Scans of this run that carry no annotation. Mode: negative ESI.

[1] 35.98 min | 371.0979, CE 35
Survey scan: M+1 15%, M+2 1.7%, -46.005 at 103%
326.111;1.000
166.913;0.451
163.997;0.353
168.097;0.269
163.212;0.260
327.971;0.183
283.100;0.098
143.140;0.091
287.115;0.087
209.936;0.068
151.907;0.067
268.251;0.065
153.069;0.063
282.236;0.058
146.095;0.041
147.172;0.037
354.673;0.034
299.246;0.029
332.873;0.028
194.056;0.025
209.171;0.021

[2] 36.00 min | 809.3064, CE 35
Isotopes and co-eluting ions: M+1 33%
483.444;1.000
325.053;0.252
481.361;0.215
765.207;0.192
791.414;0.175
779.250;0.109
674.922;0.093
749.425;0.074
719.352;0.072
647.588;0.064
661.097;0.061
494.994;0.057
723.460;0.057
737.594;0.054
787.214;0.046
350.367;0.045
255.187;0.045
525.286;0.041
545.186;0.039
253.076;0.038
698.471;0.032
768.594;0.027
587.119;0.026
273.198;0.025
441.100;0.025
456.956;0.023

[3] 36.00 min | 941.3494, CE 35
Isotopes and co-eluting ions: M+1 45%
483.336;1.000
482.212;0.190
561.120;0.160
457.170;0.132
897.437;0.124
481.151;0.119
887.967;0.097
910.459;0.094
577.326;0.062
811.826;0.057
477.392;0.055
615.353;0.048
855.424;0.046
790.617;0.042
922.930;0.036
368.454;0.035
777.059;0.034
512.073;0.032
331.039;0.026
411.404;0.025
905.137;0.025
613.237;0.024
892.500;0.022
713.334;0.021

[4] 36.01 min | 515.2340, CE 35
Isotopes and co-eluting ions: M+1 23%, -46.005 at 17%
469.345;1.000
479.283;0.308
471.255;0.261
435.205;0.230
245.012;0.173
429.186;0.164
311.300;0.129
349.025;0.074
497.302;0.072
335.161;0.063
397.176;0.060
398.932;0.050
297.295;0.044
261.226;0.042
353.307;0.036
477.576;0.034
229.281;0.024
383.334;0.022
419.064;0.020
184.869;0.020

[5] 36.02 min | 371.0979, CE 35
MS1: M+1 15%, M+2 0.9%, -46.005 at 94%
326.060;1.000
167.897;0.284
167.038;0.218
163.019;0.197
164.069;0.157
152.013;0.064
344.400;0.061
328.115;0.059
208.035;0.040
351.845;0.038
354.154;0.033
210.160;0.033
152.944;0.031
230.213;0.025
289.134;0.023

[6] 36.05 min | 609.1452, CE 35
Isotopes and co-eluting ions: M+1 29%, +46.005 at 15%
447.174;1.000
285.057;0.156
489.159;0.138
327.141;0.032

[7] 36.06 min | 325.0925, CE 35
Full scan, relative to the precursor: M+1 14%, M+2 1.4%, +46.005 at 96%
163.967;1.000
162.987;0.892
118.979;0.084
120.035;0.064

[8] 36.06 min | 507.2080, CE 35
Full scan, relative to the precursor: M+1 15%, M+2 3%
325.161;1.000
447.277;0.392
489.259;0.361
460.433;0.313
461.393;0.258
389.353;0.151
427.394;0.132
163.049;0.124
471.426;0.117
175.094;0.108
463.313;0.108
156.949;0.074
263.232;0.060
172.980;0.058
331.349;0.054
469.424;0.053
445.203;0.052
488.242;0.051
265.115;0.049
419.325;0.043
345.013;0.041
195.048;0.040
401.225;0.039
421.197;0.038
274.984;0.038
385.266;0.038
459.213;0.038
193.172;0.036

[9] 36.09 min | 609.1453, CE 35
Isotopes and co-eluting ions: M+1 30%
447.159;1.000
285.092;0.165
489.274;0.130
327.141;0.029

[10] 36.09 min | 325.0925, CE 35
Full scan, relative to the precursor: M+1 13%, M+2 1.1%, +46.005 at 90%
164.058;1.000
163.042;0.769
119.988;0.079
118.971;0.063

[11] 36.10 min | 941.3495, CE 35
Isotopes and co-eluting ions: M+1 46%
483.312;1.000
484.433;0.759
923.852;0.560
457.153;0.309
616.021;0.202
818.903;0.128
458.430;0.125
477.140;0.106
888.905;0.097
808.215;0.094
453.241;0.093
853.444;0.090
434.225;0.088
422.356;0.054
911.604;0.051
497.515;0.044
481.310;0.044
707.879;0.043
609.050;0.042
578.253;0.040
848.463;0.035
647.990;0.028
924.619;0.024

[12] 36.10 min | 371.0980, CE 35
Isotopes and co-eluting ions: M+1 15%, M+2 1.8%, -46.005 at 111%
167.011;1.000
326.180;0.920
168.048;0.626
162.980;0.475
163.930;0.299
325.139;0.134
250.145;0.115
152.038;0.104
143.019;0.085
327.843;0.081
209.145;0.055
177.068;0.055
346.797;0.048
210.071;0.040
314.266;0.036
234.110;0.031
193.021;0.028
282.987;0.022
317.971;0.022
205.029;0.021

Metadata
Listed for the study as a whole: Petroselinum crispum, blank sample
Acquired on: LTQ-FT (Thermo Fisher Scientific)
Sample: cultivar: Paramount; tissue: root; treatment: cultivation shelf grown, 15N labeled; organism: Petroselinum crispum
Title: LC-MS analysis of parsley
Accession: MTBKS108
